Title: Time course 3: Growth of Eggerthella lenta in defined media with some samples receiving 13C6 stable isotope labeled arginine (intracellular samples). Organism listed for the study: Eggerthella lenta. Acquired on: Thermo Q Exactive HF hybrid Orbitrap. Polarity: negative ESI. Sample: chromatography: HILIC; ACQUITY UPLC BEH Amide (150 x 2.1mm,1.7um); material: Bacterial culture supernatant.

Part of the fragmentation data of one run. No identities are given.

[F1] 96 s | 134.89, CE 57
-----
62.66; 16
67.07; 16
67.08; 19
82.17; 14
83.99; 17
87.52; 18
99.93; 237
100.93; 22
134.87; 158
134.89; 999
-----

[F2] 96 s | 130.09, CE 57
-----
51.81; 52
74.94; 68
83.98; 73
91.73; 56
99.93; 999
100.43; 65
100.93; 119
115.92; 339
116.93; 205
130.09; 798
-----

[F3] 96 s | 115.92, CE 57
-----
60.89; 22
72.05; 52
73.03; 67
89.01; 29
98.02; 94
99.93; 999
100.93; 23
115.92; 774
116.04; 29
116.07; 57
-----

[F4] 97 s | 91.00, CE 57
-----
83.92; 336
90.93; 999
91.03; 381
-----

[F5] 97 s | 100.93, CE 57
-----
99.93; 999
99.95; 7
100.93; 64
100.93; 16
100.95; 13
100.96; 16
-----

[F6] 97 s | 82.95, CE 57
-----
66.96; 126
82.95; 999
-----

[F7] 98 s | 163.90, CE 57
-----
61.99; 337
72.01; 112
72.34; 43
76.67; 46
89.93; 205
90.12; 43
97.70; 42
98.26; 40
99.02; 47
99.93; 126
115.92; 444
116.93; 999
119.91; 87
119.93; 41
125.79; 50
134.27; 44
134.89; 620
147.05; 372
157.86; 45
159.86; 48
161.29; 41
164.07; 221
-----

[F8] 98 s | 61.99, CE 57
-----
61.99; 999
-----

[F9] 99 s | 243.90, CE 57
-----
61.99; 999
151.91; 29
197.91; 161
243.90; 341
-----

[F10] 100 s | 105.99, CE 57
-----
50.60; 20
60.00; 999
62.64; 23
77.69; 24
105.99; 107
-----

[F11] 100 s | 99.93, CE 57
-----
99.90; 11
99.93; 999
-----

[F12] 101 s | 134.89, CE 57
-----
61.86; 15
68.83; 14
86.10; 15
99.93; 205
134.87; 165
134.89; 999
-----

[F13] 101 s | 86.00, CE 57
-----
50.63; 55
86.00; 999
-----

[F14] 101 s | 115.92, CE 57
-----
53.66; 20
72.05; 46
73.03; 62
89.01; 31
98.02; 90
99.93; 999
115.92; 679
116.03; 32
116.03; 22
116.07; 46
-----

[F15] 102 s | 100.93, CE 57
-----
99.93; 999
99.95; 6
100.93; 60
100.93; 13
100.95; 10
100.96; 12
-----

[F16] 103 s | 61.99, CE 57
-----
61.99; 999
-----

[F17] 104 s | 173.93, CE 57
-----
99.93; 999
100.93; 44
115.92; 693
116.93; 559
117.93; 27
-----

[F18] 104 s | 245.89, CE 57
-----
61.99; 999
99.93; 44
199.90; 141
245.90; 364
-----

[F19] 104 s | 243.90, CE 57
-----
61.99; 999
151.91; 24
197.91; 140
243.90; 302
-----

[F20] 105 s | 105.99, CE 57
-----
56.19; 22
60.00; 999
64.07; 21
75.80; 27
105.99; 98
-----

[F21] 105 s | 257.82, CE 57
-----
99.93; 88
183.91; 38
184.88; 117
186.87; 38
202.89; 154
204.88; 66
219.85; 454
221.84; 999
257.82; 122
-----

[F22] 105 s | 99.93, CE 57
-----
99.93; 999
-----

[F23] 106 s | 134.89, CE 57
-----
54.16; 18
56.19; 13
67.31; 17
72.64; 16
87.70; 14
97.41; 15
99.93; 213
121.07; 14
127.29; 16
133.32; 16
134.87; 195
134.89; 999
-----

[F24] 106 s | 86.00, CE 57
-----
86.00; 999
-----

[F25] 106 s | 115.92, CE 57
-----
73.03; 47
89.01; 28
98.02; 80
99.93; 999
115.92; 613
116.03; 24
116.04; 30
116.07; 39
-----

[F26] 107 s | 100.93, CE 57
-----
99.93; 999
99.95; 11
100.93; 63
100.95; 12
100.96; 20
-----

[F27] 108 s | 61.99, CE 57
-----
61.99; 999
-----

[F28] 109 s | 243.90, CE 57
-----
61.99; 999
89.93; 22
197.91; 160
243.90; 336
-----

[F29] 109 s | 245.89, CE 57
-----
61.99; 999
63.99; 24
99.93; 33
199.90; 162
245.90; 297
-----

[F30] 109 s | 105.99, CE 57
-----
60.00; 999
105.99; 133
-----

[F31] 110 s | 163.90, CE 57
-----
51.26; 50
61.99; 501
72.01; 149
73.56; 64
78.82; 72
87.93; 74
89.93; 297
99.93; 156
100.24; 51
100.38; 57
104.91; 65
113.02; 56
115.92; 441
116.93; 999
119.91; 77
119.92; 81
134.89; 731
136.08; 59
145.94; 53
147.04; 389
150.90; 50
164.07; 268
-----

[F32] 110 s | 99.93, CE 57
-----
82.09; 8
99.91; 16
99.93; 999
-----

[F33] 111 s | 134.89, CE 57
-----
50.88; 18
78.94; 17
80.01; 21
99.93; 242
120.31; 21
134.87; 384
134.89; 999
-----

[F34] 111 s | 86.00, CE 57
-----
56.03; 47
86.00; 999
-----

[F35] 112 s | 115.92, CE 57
-----
72.05; 29
73.03; 54
89.01; 31
98.02; 53
99.93; 999
115.92; 502
116.03; 37
116.07; 47
-----

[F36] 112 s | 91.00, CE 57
-----
58.59; 499
60.66; 476
84.41; 538
90.93; 999
91.03; 696
-----

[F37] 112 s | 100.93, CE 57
-----
99.90; 7
99.93; 999
100.93; 54
100.93; 10
100.95; 16
100.96; 16
-----

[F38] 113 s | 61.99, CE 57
-----
61.99; 999
-----

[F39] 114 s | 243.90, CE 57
-----
61.99; 999
151.91; 33
197.91; 213
243.90; 482
-----

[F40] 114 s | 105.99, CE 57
-----
59.12; 22
60.00; 999
86.00; 26
105.99; 129
-----

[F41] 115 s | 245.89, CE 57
-----
61.99; 999
91.92; 33
99.93; 36
199.90; 150
245.90; 288
-----

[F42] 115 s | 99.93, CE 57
-----
79.93; 8
94.07; 8
97.93; 9
99.90; 13
99.93; 999
-----

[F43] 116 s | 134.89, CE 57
-----
74.76; 17
75.71; 17
93.58; 21
99.93; 221
134.87; 325
134.89; 999
134.92; 19
-----

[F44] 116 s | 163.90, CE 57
-----
55.84; 55
57.27; 57
61.99; 608
66.01; 58
72.01; 170
89.93; 318
99.93; 146
104.91; 65
115.92; 414
116.93; 999
134.89; 724
147.05; 567
159.86; 67
164.07; 272
-----

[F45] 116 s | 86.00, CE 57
-----
57.73; 55
62.46; 45
86.00; 999
-----

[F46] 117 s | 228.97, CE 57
-----
51.00; 293
53.21; 296
53.72; 297
56.00; 236
58.04; 278
61.99; 999
65.63; 286
91.24; 255
91.73; 247
94.15; 298
102.41; 276
109.22; 266
115.92; 395
181.90; 597
210.90; 257
-----

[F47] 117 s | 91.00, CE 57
-----
52.33; 609
60.81; 665
90.93; 999
91.03; 887
-----

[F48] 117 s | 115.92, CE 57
-----
67.45; 24
72.05; 63
73.03; 68
89.01; 51
93.57; 22
98.02; 83
99.93; 999
106.46; 29
115.92; 695
116.07; 49
-----

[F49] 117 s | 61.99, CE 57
-----
61.99; 999
-----

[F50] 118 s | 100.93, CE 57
-----
83.93; 88
100.93; 999
100.93; 157
100.95; 327
100.96; 253
-----

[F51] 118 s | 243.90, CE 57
-----
61.99; 999
151.91; 23
197.91; 179
243.90; 481
-----

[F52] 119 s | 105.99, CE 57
-----
60.00; 999
105.99; 133
-----

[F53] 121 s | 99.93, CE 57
-----
93.57; 10
99.93; 999
99.95; 14
-----

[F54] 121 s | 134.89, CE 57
-----
50.64; 22
99.93; 181
118.31; 22
119.74; 19
130.98; 21
134.87; 354
134.89; 999
-----

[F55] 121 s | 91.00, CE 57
-----
67.57; 457
79.42; 455
82.59; 443
87.99; 436
90.93; 568
91.03; 999
-----

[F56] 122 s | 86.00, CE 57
-----
50.13; 44
51.10; 44
57.76; 42
63.83; 48
70.45; 49
86.00; 999
-----

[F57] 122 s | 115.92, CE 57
-----
56.84; 20
60.87; 25
72.05; 24
73.03; 64
89.01; 33
98.02; 107
99.93; 999
115.92; 658
116.03; 26
116.03; 48
116.07; 66
-----

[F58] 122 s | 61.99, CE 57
-----
61.99; 999
-----

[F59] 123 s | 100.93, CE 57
-----
99.91; 15
99.93; 999
100.93; 63
100.93; 12
100.95; 20
100.96; 22
-----

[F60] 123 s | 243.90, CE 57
-----
61.99; 999
89.93; 25
151.91; 25
197.91; 154
243.90; 377
-----

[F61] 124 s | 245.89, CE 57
-----
61.99; 999
91.92; 29
99.93; 25
153.91; 22
199.90; 111
245.90; 232
-----

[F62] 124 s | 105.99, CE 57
-----
60.00; 999
71.01; 21
105.99; 140
-----

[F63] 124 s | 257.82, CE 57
-----
99.93; 78
183.91; 63
184.88; 191
186.87; 100
202.89; 234
204.88; 117
219.85; 495
221.84; 999
257.82; 118
-----
